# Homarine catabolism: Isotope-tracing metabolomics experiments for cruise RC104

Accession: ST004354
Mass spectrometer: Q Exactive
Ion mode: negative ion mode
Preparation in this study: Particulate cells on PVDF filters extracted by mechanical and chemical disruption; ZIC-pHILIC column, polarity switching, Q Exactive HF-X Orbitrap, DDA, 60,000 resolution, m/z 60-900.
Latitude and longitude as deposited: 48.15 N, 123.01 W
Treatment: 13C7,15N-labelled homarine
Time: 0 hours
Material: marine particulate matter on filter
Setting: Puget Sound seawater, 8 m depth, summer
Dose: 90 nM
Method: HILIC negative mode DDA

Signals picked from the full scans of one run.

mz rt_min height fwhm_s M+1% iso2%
120.9536 11.10 1.2e4 10 - -
166.8357 11.13 3.4e4 23 - -
217.0293 11.13 2.5e4 13 - -
69.0081 11.13 2.2e4 5 - -
65.9972 11.13 1.9e4 30 - -
312.1300 11.13 1.8e4 12 - -
248.8674 11.13 1.6e4 16 - -
161.0823 11.13 1.3e4 16 - -
134.9807 11.15 7.0e4 16 - -
151.9502 11.15 4.5e4 18 - -
246.8701 11.15 3.1e4 25 - -
242.8842 11.15 2.1e4 15 - -
61.0023 11.15 1.9e4 54 - -
153.8675 11.15 1.8e4 53 - -
228.8720 11.15 1.2e4 12 - -
136.8905 11.17 3.2e4 36 - -
168.8312 11.17 2.3e4 21 - -
159.8441 11.17 2.0e4 17 - -
244.8816 11.17 1.8e4 12 - -
227.9073 11.17 1.6e4 15 - -
142.9161 11.17 1.4e4 35 - -
226.9067 11.18 4.4e4 22 - -
96.9760 11.18 3.5e4 13 - -
193.8148 11.18 2.4e4 8 - -
229.9045 11.18 1.6e4 25 - -
113.0344 11.18 1.5e4 10 - -
102.0184 11.18 1.3e4 17 - -
107.0367 11.18 1.1e4 18 - -
158.8457 11.21 8.2e4 17 - -
208.9405 11.21 5.0e4 12 - -
166.9270 11.21 4.9e4 24 - -
228.9038 11.21 4.8e4 21 - -
174.8282 11.21 3.1e4 14 - -
209.9484 11.21 2.4e4 18 - -
168.9242 11.21 2.0e4 14 - -
230.9011 11.21 2.0e4 20 - -
154.9442 11.21 2.0e4 17 - -
244.8729 11.21 1.7e4 23 - -
201.8014 11.23 4.4e4 12 - -
210.9379 11.23 3.9e4 8 - -
224.9181 11.23 2.2e4 10 - -
153.9474 11.23 1.7e4 17 - -
228.0694 11.23 1.6e4 9 - -
72.9918 11.23 1.5e4 25 - -
145.0509 11.25 8.5e4 15 - -
152.9466 11.25 6.7e4 35 - -
211.2779 11.25 3.0e4 8 - -
209.9412 11.25 2.0e4 9 - -
116.0242 11.25 1.8e4 24 - -
160.0507 11.25 1.6e4 20 - -
176.8252 11.25 1.6e4 13 - -
91.0208 11.27 4.5e4 18 - -
95.0238 11.27 3.3e4 23 - -
61.0363 11.27 2.7e4 26 - -
190.9421 11.27 2.2e4 10 - -
215.9930 11.27 2.1e4 8 - -
96.0078 11.27 1.4e4 29 - -
85.0282 11.30 4.7e4 28 - -
140.9181 11.30 1.5e4 48 - -
138.0298 11.30 1.2e4 9 - -
118.0398 11.32 4.4e4 9 - -
171.0667 11.32 4.0e4 21 - -
159.0666 11.32 2.7e4 13 - -
141.9653 11.32 1.8e4 74 - -
61.0140 11.32 1.8e4 33 - -
135.0552 11.32 1.3e4 23 - -
133.0589 11.32 1.2e4 12 - -
61.9981 11.32 1.2e4 10 - -
276.9419 11.32 1.2e4 13 - -
243.0982 11.34 6.5e4 14 - -
94.9629 11.34 4.1e4 32 - -
198.0779 11.34 1.6e4 20 - -
211.9385 11.34 1.5e4 12 - -
100.9448 11.34 1.3e4 20 - -
135.0347 11.34 1.2e4 16 - -
155.9993 11.36 7.3e4 191 - -
123.9008 11.36 6.1e4 167 - -
115.0388 11.36 3.7e4 22 - -
264.9104 11.39 2.3e4 17 - -
171.0054 11.41 7.3e4 16 - -
152.9702 11.41 2.2e4 9 - -
284.2674 11.41 1.8e4 70 - -
173.9767 11.41 1.6e4 28 - -
228.0694 11.41 1.6e4 24 - -
214.9331 11.41 1.2e4 23 - -
61.1149 11.43 6.9e4 9 - -
211.2788 11.43 3.9e4 16 - -
101.0231 11.43 3.0e4 36 - -
71.0125 11.43 2.9e4 29 - -
98.9477 11.43 2.5e4 22 - -
94.0285 11.43 1.6e4 18 - -
212.1104 11.43 1.6e4 21 - -
152.0454 11.43 1.5e4 8 - -
212.0363 11.43 1.2e4 16 - -
318.0956 11.45 5.5e4 16 - -
91.0207 11.45 5.0e4 16 - -
208.9491 11.45 2.4e4 15 - -
197.0213 11.45 2.2e4 17 - -
316.9012 11.45 1.8e4 27 - -
79.9560 11.45 1.8e4 12 - -
